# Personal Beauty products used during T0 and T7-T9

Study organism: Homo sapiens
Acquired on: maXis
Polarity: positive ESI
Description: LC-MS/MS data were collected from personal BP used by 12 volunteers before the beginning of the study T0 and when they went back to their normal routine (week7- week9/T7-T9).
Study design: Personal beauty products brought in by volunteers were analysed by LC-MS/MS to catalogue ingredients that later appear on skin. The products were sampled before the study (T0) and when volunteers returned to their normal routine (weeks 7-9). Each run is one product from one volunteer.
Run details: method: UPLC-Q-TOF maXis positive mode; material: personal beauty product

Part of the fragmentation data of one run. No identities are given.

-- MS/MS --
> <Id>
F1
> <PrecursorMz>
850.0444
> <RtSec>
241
(807.989, 100);(809.008, 86);(850.048, 61);(271.897, 45)
(230.922, 44);(696.004, 44);(381.950, 43);(548.967, 40)
(571.105, 39);(615.975, 39);(236.964, 38);(248.917, 38)
(680.162, 36);(320.922, 34);(607.973, 33);(688.728, 33)
(801.823, 33);(544.959, 32);(415.871, 31);(502.685, 30)
(319.929, 28);(360.941, 26);(648.863, 26);(722.116, 26)
(276.976, 25);(412.807, 24);(681.837, 24);(399.157, 23)

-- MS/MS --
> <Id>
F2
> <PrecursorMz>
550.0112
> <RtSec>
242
(526.999, 100);(528.022, 100);(302.010, 77);(414.052, 70)
(161.003, 66);(408.826, 66);(519.498, 63);(250.910, 61)
(201.027, 60);(307.026, 59);(359.952, 58);(450.018, 58)
(207.132, 57);(511.194, 56);(115.962, 55);(448.990, 55)
(540.513, 54);(248.914, 53);(338.105, 52);(531.510, 51)
(229.920, 49);(297.902, 48);(134.970, 45);(350.923, 45)
(233.103, 44);(221.942, 43);(442.288, 43);(133.967, 42)

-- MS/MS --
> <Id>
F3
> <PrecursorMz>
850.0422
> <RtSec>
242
(807.992, 100);(850.038, 47);(828.447, 47);(618.691, 41)
(676.124, 41);(675.977, 38);(809.003, 36);(608.052, 32)
(354.844, 32);(471.960, 32);(622.177, 32);(614.091, 31)
(267.019, 29);(604.918, 29);(267.997, 28);(291.976, 28)
(420.884, 28);(483.107, 28);(344.230, 27);(293.132, 26)
(812.662, 26);(309.956, 25);(661.272, 25);(125.026, 24)
(297.930, 24);(429.126, 22);(543.961, 21);(635.046, 21)

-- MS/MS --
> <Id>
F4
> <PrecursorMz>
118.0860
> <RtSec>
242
(118.085, 100);(82.015, 27)

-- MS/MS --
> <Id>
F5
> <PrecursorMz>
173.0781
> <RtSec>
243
(173.077, 100);(116.997, 57);(127.077, 55);(167.991, 55)
(156.965, 54);(149.939, 46);(131.929, 45);(109.103, 43)
(133.825, 37);(88.021, 32);(150.022, 32)

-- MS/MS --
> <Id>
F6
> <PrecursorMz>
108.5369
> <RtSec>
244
(98.512, 100);(97.527, 37);(100.522, 31);(97.511, 29)
(98.815, 10)

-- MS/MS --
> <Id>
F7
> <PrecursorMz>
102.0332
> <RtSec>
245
(88.023, 100);(97.029, 73);(91.026, 64);(79.002, 33)
(79.018, 33);(97.007, 25);(102.032, 22);(100.030, 17)

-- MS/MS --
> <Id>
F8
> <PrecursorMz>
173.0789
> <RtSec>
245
(132.002, 100);(173.078, 86);(109.103, 57);(149.951, 54)
(143.975, 51);(150.013, 50);(122.067, 47);(154.037, 47)
(167.950, 44)

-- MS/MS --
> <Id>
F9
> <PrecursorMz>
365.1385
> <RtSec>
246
(157.995, 100);(176.892, 98);(249.118, 96);(202.985, 94)
(363.176, 91);(151.093, 89);(209.954, 85);(223.087, 83)
(185.097, 81);(272.019, 81);(365.139, 81);(102.061, 80)
(195.162, 72);(306.243, 57);(319.286, 56);(217.014, 54)
(193.140, 28);(363.354, 20)

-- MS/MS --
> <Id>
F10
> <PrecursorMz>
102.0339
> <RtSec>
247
(88.024, 100);(97.028, 49);(84.961, 46);(85.027, 33)

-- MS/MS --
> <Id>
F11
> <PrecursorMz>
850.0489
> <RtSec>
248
(808.002, 100);(850.039, 42);(809.013, 30);(380.867, 28)
(615.886, 26);(369.080, 23);(566.804, 23);(438.101, 22)
(587.912, 18);(626.056, 18);(677.908, 18);(307.995, 17)
(587.290, 17);(441.987, 16);(469.963, 16);(685.289, 16)
(725.196, 16);(543.966, 16);(677.996, 16);(648.751, 15)
(441.064, 14);(668.808, 14);(695.999, 14);(320.922, 14)
(674.171, 14);(431.951, 13);(384.203, 13);(592.858, 13)

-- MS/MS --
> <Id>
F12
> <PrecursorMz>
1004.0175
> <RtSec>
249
(943.978, 100);(945.002, 74);(552.606, 58);(443.899, 46)
(834.007, 32);(650.743, 31);(847.380, 30);(702.670, 29)
(925.235, 29);(858.119, 26);(520.844, 26);(919.053, 26)
(80.947, 25);(755.065, 25);(523.115, 24);(789.023, 23)
(994.458, 23);(434.811, 22);(724.752, 22);(789.995, 21)
(610.849, 21);(535.225, 20);(565.036, 19);(898.879, 19)
(946.007, 19);(658.846, 18);(944.131, 14);(874.661, 13)
